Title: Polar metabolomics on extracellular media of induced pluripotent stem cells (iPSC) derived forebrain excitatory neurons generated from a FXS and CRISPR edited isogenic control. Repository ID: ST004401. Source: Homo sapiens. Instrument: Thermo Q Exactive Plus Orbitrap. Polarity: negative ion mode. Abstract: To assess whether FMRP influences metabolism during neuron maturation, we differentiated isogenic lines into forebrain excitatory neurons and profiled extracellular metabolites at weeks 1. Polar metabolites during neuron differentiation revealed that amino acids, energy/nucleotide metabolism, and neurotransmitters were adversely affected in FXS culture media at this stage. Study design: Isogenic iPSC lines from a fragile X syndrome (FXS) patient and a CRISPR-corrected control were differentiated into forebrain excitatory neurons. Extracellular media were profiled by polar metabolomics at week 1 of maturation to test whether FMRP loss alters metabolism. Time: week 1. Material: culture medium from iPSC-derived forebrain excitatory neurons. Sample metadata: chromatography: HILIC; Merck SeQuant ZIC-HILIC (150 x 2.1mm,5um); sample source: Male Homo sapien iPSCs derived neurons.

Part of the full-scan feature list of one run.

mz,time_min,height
88.039,1.88,6.4e4
76.987,1.88,6.2e4
137.940,1.88,6.1e4
163.069,1.88,5.4e4
155.045,1.88,5.3e4
299.149,1.88,5.0e4
279.164,1.88,4.9e4
134.059,1.88,4.6e4
77.013,1.88,4.5e4
204.052,1.88,4.4e4
195.052,1.88,3.9e4
160.014,1.88,3.4e4
309.174,1.90,2.8e5
305.141,1.90,8.0e4
353.201,1.90,7.5e4
553.286,1.90,3.8e4
249.149,1.90,3.6e4
237.117,1.90,3.3e4
350.126,1.91,1.3e5
166.017,1.93,6.4e4
279.127,1.93,6.2e4
135.044,1.93,5.1e4
295.137,1.93,3.8e4
309.154,1.93,3.6e4
275.169,1.93,1.1e5
249.186,1.95,1.2e5
281.143,1.95,5.0e4
283.138,1.95,4.6e4
447.135,1.95,4.5e4
112.984,1.95,3.9e4
252.073,1.96,3.5e4
253.217,1.98,1.5e5
199.098,1.98,7.8e4
188.046,1.98,7.1e4
208.062,1.98,6.1e4
120.032,1.98,5.5e4
217.109,1.98,5.4e4
171.030,1.98,5.3e4
145.015,1.98,5.3e4
211.081,1.98,5.0e4
494.144,1.98,3.7e4
235.083,1.98,3.6e4
310.142,1.98,3.5e4
144.043,1.98,3.4e4
640.401,1.98,4.7e4
249.078,1.98,4.3e4
225.186,2.00,2.4e5
269.131,2.00,1.1e5
241.217,2.00,9.9e4
269.212,2.00,8.1e4
145.059,2.00,4.2e4
71.012,2.00,4.2e4
530.103,2.00,3.6e4
213.185,2.02,2.2e5
134.894,2.02,1.6e5
197.057,2.02,7.7e4
239.202,2.02,7.4e4
239.060,2.02,7.0e4
194.056,2.02,6.8e4
239.129,2.02,6.0e4
110.071,2.02,5.7e4
248.973,2.02,4.1e4
299.259,2.02,3.4e4
569.057,2.03,1.2e5
734.285,2.05,1.9e5
271.228,2.05,8.0e4
223.028,2.05,3.8e4
255.196,2.05,3.6e4
311.150,2.05,3.6e4
241.072,2.05,2.2e5
248.582,2.05,1.4e5
185.154,2.07,1.3e5
679.217,2.07,1.2e5
367.065,2.07,1.2e5
269.140,2.07,2.0e5
490.111,2.10,2.1e5
135.030,2.12,3.1e5
482.109,2.12,2.8e5
104.141,2.12,2.8e5
484.124,2.12,2.6e5
239.105,2.12,2.5e5
94.029,2.12,2.3e5
142.040,2.12,2.0e5
117.284,2.12,2.0e5
224.094,2.12,1.9e5
263.033,2.12,1.6e5
269.115,2.12,9.9e4
249.032,2.14,1.3e5
97.162,2.14,1.2e5
78.955,2.16,3.0e5
158.126,2.16,2.6e5
78.956,2.16,2.5e5
253.145,2.16,1.5e5
84.019,2.19,5.3e4
221.082,2.19,2.8e5
454.115,2.19,2.2e5
205.092,2.21,2.2e5
165.040,2.21,1.6e5
88.047,2.21,9.8e4
553.114,2.22,6.4e4
